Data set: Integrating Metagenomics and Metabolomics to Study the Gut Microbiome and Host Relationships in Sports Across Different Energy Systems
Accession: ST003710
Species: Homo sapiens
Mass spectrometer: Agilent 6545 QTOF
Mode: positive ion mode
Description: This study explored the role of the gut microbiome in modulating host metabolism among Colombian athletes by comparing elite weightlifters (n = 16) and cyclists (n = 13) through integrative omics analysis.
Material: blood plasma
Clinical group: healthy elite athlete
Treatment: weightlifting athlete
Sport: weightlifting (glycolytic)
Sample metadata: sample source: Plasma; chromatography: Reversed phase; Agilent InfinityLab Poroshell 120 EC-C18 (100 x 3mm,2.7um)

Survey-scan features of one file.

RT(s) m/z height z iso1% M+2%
530 1090.185 1.5e3 2 95 -
530 952.606 1.5e3 - - -
530 972.487 1.2e3 - - -
530 1070.682 1.1e3 - - -
531 1070.801 2.6e3 - - -
531 952.273 1.9e3 - - -
531 200.238 1.7e3 - - -
531 1092.807 1.4e3 - - -
531 1094.297 1.4e3 - - -
531 882.045 1.2e3 - - -
531 1090.430 1.1e3 - - -
532 456.333 5.4e3 1 24 -
532 472.304 2.6e3 - - -
532 1071.107 1.7e3 - - -
532 207.175 1.5e3 - - -
533 342.265 8.4e3 - - -
533 414.301 8.0e3 1 37 -
533 432.311 4.7e3 1 38 -
533 952.497 2.0e3 - - -
533 1058.421 1.1e3 - - -
535 1082.685 1.5e3 - - -
535 223.006 1.5e3 - - -
536 235.005 3.7e3 - - -
536 270.280 3.0e3 - - -
536 1082.811 2.0e3 - - -
536 135.080 1.5e3 - - -
536 985.824 1.3e3 - - -
537 244.264 8.4e3 - - -
537 332.317 3.3e3 - - -
537 209.154 3.0e3 - - -
537 85.945 2.0e3 - - -
537 1082.939 1.8e3 - - -
537 1067.059 1.5e3 - - -
537 121.101 1.1e3 - - -
538 263.082 5.3e3 - - -
538 1083.192 1.9e3 - - -
538 1083.065 1.9e3 - - -
538 286.274 1.5e3 - - -
538 1066.679 1.2e3 2 126 -
539 288.254 3.9e3 - - -
539 70.942 1.9e3 - - -
540 55.935 2.4e3 - - -
540 288.322 2.3e3 - - -
541 272.259 4.4e3 - - -
543 214.253 4.7e3 - - -
543 119.087 1.3e3 - - -
544 412.306 3.1e3 - - -
547 414.301 3.5e3 - - -
547 432.312 1.8e3 - - -
547 93.984 1.2e3 - - -
549 288.161 1.4e3 - - -
549 979.939 1.1e3 - - -
550 356.280 3.8e3 - - -
550 616.177 2.0e3 1 39 -
551 106.086 5.1e3 - - -
551 286.275 2.7e3 1 22 -
551 332.297 2.4e3 - - -
551 268.264 2.1e3 - - -
551 212.237 1.5e3 - - -
551 392.280 1.3e3 - - -
553 251.128 2.5e3 - - -
553 116.973 1.7e3 - - -
553 1087.440 1.4e3 - - -
553 150.112 1.3e3 - - -
554 378.241 4.6e3 1 22 -
554 153.055 1.8e3 - - -
555 106.942 1.5e3 - - -
556 135.044 4.6e3 - - -
556 255.123 4.1e3 - - -
556 237.112 4.0e3 - - -
556 201.055 3.4e3 - - -
556 382.295 2.8e3 - - -
556 311.185 2.7e3 - - -
556 333.168 2.4e3 - - -
558 174.992 1.6e3 - - -
558 121.072 1.3e3 - - -
559 304.285 3.9e3 - - -
559 251.001 1.2e3 - - -
560 540.366 2.4e3 1 28 -
560 316.286 2.3e3 - - -
560 102.946 1.3e3 - - -
561 97.008 1.2e3 - - -
562 316.248 5.5e3 - - -
563 368.280 6.0e3 - - -
563 458.348 5.1e3 - - -
564 286.144 3.0e3 - - -
564 357.279 1.3e3 - - -
564 979.719 1.2e3 - - -
565 1089.753 1.8e3 1 76 -
565 1080.377 1.6e3 - - -
566 1086.941 7.6e3 2 140 -
566 1087.567 7.4e3 - - -
566 1023.241 7.3e3 1 19 -
566 1087.628 6.2e3 - - -
566 1087.698 4.7e3 1 67 27
566 966.342 3.6e3 3 126 -
566 1088.124 2.7e3 - - -
566 1090.626 2.3e3 - - -
566 1090.681 2.2e3 - - -
566 1022.946 2.1e3 - - -
